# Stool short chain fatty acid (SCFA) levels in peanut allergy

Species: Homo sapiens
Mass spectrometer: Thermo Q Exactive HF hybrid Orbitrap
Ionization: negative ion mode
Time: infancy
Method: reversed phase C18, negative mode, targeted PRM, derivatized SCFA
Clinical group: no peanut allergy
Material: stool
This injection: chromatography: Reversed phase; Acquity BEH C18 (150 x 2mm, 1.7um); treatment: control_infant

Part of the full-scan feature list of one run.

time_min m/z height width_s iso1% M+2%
9.53 275.0996 5.4e6 4 11 31
9.53 302.1184 1.2e6 4 12 -
9.53 452.0327 2.4e5 5 23 -
9.53 341.0478 1.4e5 5 - -
9.53 339.0190 1.0e5 4 - -
9.53 329.1545 7.4e4 4 - -
9.53 276.0966 6.4e4 3 - -
9.53 347.0501 6.0e4 4 - -
9.53 274.0932 3.6e4 5 - -
9.54 239.1224 9.4e7 4 11 -
9.54 479.2529 1.8e6 3 23 3
9.54 285.1283 1.7e6 4 12 -
9.54 240.1199 9.5e5 4 10 8
9.54 307.1102 4.7e5 4 17 -
9.54 384.0453 2.8e5 4 17 -
9.54 337.0215 1.4e5 4 - -
9.54 337.0997 1.1e5 4 - -
9.54 346.0422 6.3e4 5 - -
9.54 354.1129 4.9e4 5 - -
9.54 315.1390 3.2e4 4 - -
9.54 409.0355 3.0e4 5 - -
9.55 353.1157 3.9e6 5 14 1
9.55 238.1167 4.6e5 4 - -
9.55 357.0586 1.4e5 4 - -
9.55 223.1276 5.1e4 4 - -
9.55 369.1858 4.5e4 4 - -
9.55 371.2015 3.1e4 4 - -
9.55 348.0404 3.1e4 4 - -
9.56 337.0166 3.3e4 5 - -
9.56 275.1798 3.2e4 4 - -
9.56 236.1041 1.8e5 4 - -
9.59 329.2333 4.2e4 3 22 -
9.59 170.9433 4.8e4 2 - -
9.60 256.0725 1.2e5 3 14 -
9.60 212.9103 5.8e4 23 - -
9.60 311.1322 4.0e4 6 - -
9.64 250.9266 6.2e4 4 6 55
9.71 309.0993 3.8e4 3 15 -
9.71 318.0921 3.0e4 3 - -
9.77 192.0408 1.4e5 3 9 -
9.77 306.0343 5.7e4 3 - -
9.79 170.9433 4.2e4 2 - -
9.81 222.0516 4.7e4 3 11 -
9.81 215.0093 2.9e4 2 - -
9.82 453.2859 1.3e5 3 27 5
9.83 407.2803 5.1e4 3 27 -
9.84 171.9798 1.9e5 3 7 35
9.85 285.9735 4.7e4 3 10 37
9.89 333.0840 8.1e4 4 16 -
9.90 270.0884 1.6e6 3 16 1
9.90 306.0650 8.9e4 3 18 32
9.90 170.9433 4.6e4 2 - -
9.90 298.1562 9.0e4 12 9 -
9.90 366.9789 4.5e4 4 12 73
9.90 338.0759 3.0e4 3 21 -
9.90 384.0813 1.3e5 3 17 -
10.01 229.1442 9.7e4 3 15 -
10.04 170.9433 4.5e4 3 - -
10.05 170.9433 4.4e4 2 - -
10.08 188.9508 3.4e4 10 9 -
10.09 170.9433 4.2e4 4 - -
10.11 443.0957 4.2e4 3 20 -
10.11 340.8235 2.8e4 4 - -
10.12 305.1182 5.1e4 3 22 -
10.12 351.1237 4.0e4 3 24 -
10.13 164.0456 9.2e5 4 7 -
10.13 210.0515 9.1e4 4 9 -
10.13 278.0393 8.0e4 4 11 -
10.13 200.0226 7.3e4 3 10 33
10.13 355.1584 4.3e4 5 23 -
10.14 327.1635 6.6e4 22 - -
10.14 264.0560 3.1e4 3 - -
10.16 379.0796 6.3e4 3 17 -
10.17 405.2646 1.5e5 3 26 3
10.17 451.2701 2.6e5 3 29 4
10.17 473.2519 6.0e4 3 28 -
10.18 325.1657 3.5e4 4 19 -
10.19 170.9433 4.4e4 5 - -
10.23 170.9433 4.5e4 2 - -
10.24 206.0566 6.1e4 3 9 -
10.28 338.1914 3.4e4 3 18 -
10.29 313.1479 9.0e4 4 16 -
10.29 265.1479 1.5e5 16 - -
10.29 170.9433 4.3e4 3 - -
10.30 216.9653 1.5e6 3 7 32
10.31 305.0818 4.8e4 3 23 -
10.33 323.1149 4.7e4 3 21 -
10.34 170.9434 4.2e4 3 - -
10.36 329.1758 1.7e5 3 21 2
10.36 375.1813 8.3e4 3 20 -
10.36 397.1632 6.9e4 3 23 -
10.43 297.1528 9.3e5 48 17 5
10.43 170.9434 4.2e4 6 - -
10.45 365.1402 8.5e4 44 - -
10.45 170.9433 4.3e4 2 - -
10.48 334.1205 3.2e4 3 17 -
10.49 471.2420 4.4e4 3 26 -
10.56 325.1479 6.5e4 8 19 6
10.59 313.1479 3.6e5 4 16 5
10.59 381.1354 3.5e4 4 17 -
10.63 250.1195 7.7e4 3 13 -
10.63 351.1238 3.7e4 3 22 -
10.63 270.0885 2.6e4 3 14 -
10.65 227.1285 2.6e4 4 16 -
10.67 283.1009 1.4e5 4 23 4
10.67 170.9433 4.4e4 15 - -
10.68 262.1196 8.4e5 3 14 1
10.68 313.1440 1.2e5 3 23 -
10.68 376.1125 6.5e4 3 16 -
10.68 298.0962 5.1e4 3 19 31
10.68 166.0500 5.1e4 3 10 -
10.68 325.1153 4.2e4 3 17 -
10.68 381.1315 3.7e4 3 19 -
10.68 359.1499 3.2e4 3 22 -
10.70 261.1887 3.3e4 3 20 -
10.73 251.0923 2.9e4 5 17 -
10.74 208.0722 3.5e4 4 11 -
10.78 250.1195 2.7e5 3 12 -
10.81 170.9434 4.1e4 7 - -
10.81 216.9653 1.1e5 3 8 35
10.81 199.0758 6.3e4 3 14 -
10.88 236.0673 6.5e4 3 12 -
10.88 193.0863 5.4e4 4 14 -
10.94 345.1707 6.1e4 3 18 -
10.94 391.1764 3.6e4 3 22 -
10.95 243.1599 1.1e5 3 14 -
